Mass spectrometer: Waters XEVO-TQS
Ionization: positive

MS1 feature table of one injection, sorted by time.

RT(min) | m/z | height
9.67 | 326.562 | 4.2e6
9.67 | 144.765 | 4.1e6
9.67 | 173.326 | 4.0e6
9.67 | 122.158 | 3.9e6
9.67 | 226.606 | 3.4e6
9.69 | 329.379 | 4.8e6
9.69 | 606.678 | 3.9e6
9.69 | 124.336 | 3.0e6
9.72 | 143.996 | 3.9e6
9.72 | 328.483 | 3.6e6
9.72 | 149.120 | 2.9e6
9.74 | 173.198 | 5.0e6
9.74 | 141.178 | 3.7e6
9.74 | 128.306 | 3.4e6
9.76 | 227.118 | 3.6e6
9.76 | 298.196 | 3.6e6
9.76 | 610.199 | 3.0e6
9.77 | 298.068 | 4.0e6
9.77 | 123.567 | 4.0e6
9.77 | 166.410 | 3.8e6
9.77 | 176.785 | 3.3e6
9.77 | 283.276 | 2.5e6
9.79 | 110.887 | 5.0e6
9.79 | 111.015 | 4.4e6
9.79 | 435.924 | 4.0e6
9.79 | 121.902 | 2.8e6
9.79 | 282.252 | 2.6e6
9.81 | 199.390 | 4.5e6
9.83 | 436.244 | 4.3e6
9.83 | 142.139 | 3.6e6
9.84 | 177.233 | 4.0e6
9.84 | 144.957 | 3.5e6
9.86 | 172.942 | 3.0e6
9.91 | 142.972 | 4.0e6
